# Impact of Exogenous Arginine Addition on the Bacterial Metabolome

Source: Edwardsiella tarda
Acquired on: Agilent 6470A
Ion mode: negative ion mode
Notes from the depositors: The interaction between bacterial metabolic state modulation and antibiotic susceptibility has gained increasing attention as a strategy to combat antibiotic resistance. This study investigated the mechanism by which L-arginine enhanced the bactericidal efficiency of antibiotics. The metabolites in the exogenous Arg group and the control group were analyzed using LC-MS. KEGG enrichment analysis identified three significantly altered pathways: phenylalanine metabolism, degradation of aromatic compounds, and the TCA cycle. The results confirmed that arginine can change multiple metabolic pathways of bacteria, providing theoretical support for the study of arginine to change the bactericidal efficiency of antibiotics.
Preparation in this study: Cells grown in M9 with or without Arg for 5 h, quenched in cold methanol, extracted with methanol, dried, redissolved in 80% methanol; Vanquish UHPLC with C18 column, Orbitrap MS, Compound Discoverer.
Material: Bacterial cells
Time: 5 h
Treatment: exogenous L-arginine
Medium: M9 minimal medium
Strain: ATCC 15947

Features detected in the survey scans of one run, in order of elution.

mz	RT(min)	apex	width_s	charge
655.677	4.84	5.1e5	4	2
1202.836	4.84	4.0e5	5	2
620.597	4.86	2.4e6	5	2
595.142	4.86	8.8e5	4	-
572.114	4.86	6.9e5	6	-
1384.385	4.86	6.0e5	6	2
1191.845	4.87	2.9e6	5	2
1303.358	4.87	1.3e6	6	2
1040.784	4.87	9.5e5	4	2
1121.811	4.87	6.6e5	6	2
516.158	4.87	5.3e5	4	-
1161.361	4.88	2.6e6	3	2
265.083	4.88	6.3e5	4	-
767.217	4.89	2.2e6	5	2
1060.277	4.89	2.1e6	4	2
1222.331	4.89	1.9e6	5	2
1141.304	4.89	1.9e6	5	2
878.729	4.89	1.8e6	6	2
707.195	4.89	1.3e6	5	2
952.273	4.89	1.2e6	4	2
959.756	4.89	1.2e6	4	2
866.234	4.89	7.0e5	5	2
102.032	4.89	5.8e5	4	-
1033.300	4.89	5.4e5	4	2
863.709	4.89	5.0e5	4	2
979.250	4.90	2.2e6	4	2
871.247	4.90	2.2e6	5	2
1241.853	4.90	1.8e6	4	2
782.682	4.90	1.6e6	4	2
785.206	4.90	1.3e6	5	2
797.703	4.90	1.0e6	4	2
626.169	4.90	9.3e5	5	2
1322.879	4.90	9.3e5	4	2
704.179	4.90	8.9e5	4	2
1373.391	4.90	8.5e5	5	1
848.249	4.90	7.2e5	4	2
445.573	4.90	7.1e5	6	2
189.057	4.90	6.8e5	4	-
707.264	4.90	5.5e5	4	-
1292.895	4.90	5.3e5	4	2
603.217	4.90	5.2e5	4	-
1403.905	4.90	5.1e5	4	2
719.265	4.90	4.9e5	4	-
754.242	4.90	4.8e5	4	-
102.087	4.90	4.7e5	3	-
189.182	4.90	4.4e5	4	-
947.259	4.90	4.1e5	4	2
824.214	4.90	4.1e5	6	2
990.242	4.90	4.0e5	4	-
709.193	4.91	2.7e6	5	2
1160.827	4.91	2.1e6	5	1
1130.341	4.91	1.9e6	4	2
1211.869	4.91	1.1e6	4	1
686.190	4.91	1.0e6	5	2
222.062	4.91	1.0e6	5	-
701.655	4.91	7.7e5	4	2
1212.372	4.91	6.6e5	3	-
490.194	4.91	5.9e5	7	-
416.107	4.92	4.7e5	4	-
628.166	4.92	4.4e5	4	2
1171.819	4.92	4.1e5	5	2
1079.801	4.93	2.3e6	5	2
662.243	4.93	2.0e6	4	1
354.105	4.93	9.6e5	4	-
1027.302	4.93	6.6e5	5	1
1049.315	4.94	3.1e6	5	2
641.219	4.94	6.1e5	6	1
185.006	4.94	4.8e5	20	-
457.087	4.94	4.6e5	4	-
1090.792	4.94	4.5e5	4	-
998.774	4.95	1.8e6	4	2
817.226	4.95	1.0e6	5	-
567.131	4.95	1.0e6	4	1
433.568	4.95	7.4e5	5	2
898.253	4.95	7.1e5	4	2
705.684	4.95	5.2e5	6	2
130.792	4.95	4.3e5	4	-
132.549	4.96	1.4e6	4	-
132.494	4.96	1.2e6	4	-
917.748	4.96	1.1e6	5	-
132.605	4.96	8.2e5	4	-
510.592	4.96	5.2e5	5	2
1273.459	4.96	4.7e5	4	2
132.661	4.96	4.2e5	3	-
725.208	4.97	3.2e6	4	2
522.598	4.97	1.6e6	5	2
669.214	4.97	5.6e5	4	1
918.245	4.97	4.8e5	2	-
621.247	4.97	4.3e5	8	-
679.258	4.98	3.0e6	5	1
117.054	4.98	9.3e5	5	-
736.198	4.98	7.3e5	4	1
652.211	4.98	7.0e5	4	1
783.281	4.98	7.0e5	4	1
713.204	4.98	6.0e5	4	-
134.883	4.99	2.1e6	2	-
134.827	4.99	1.9e6	2	-
752.226	4.99	1.4e6	4	1
567.152	4.99	1.2e6	6	2
495.100	4.99	5.9e5	6	-
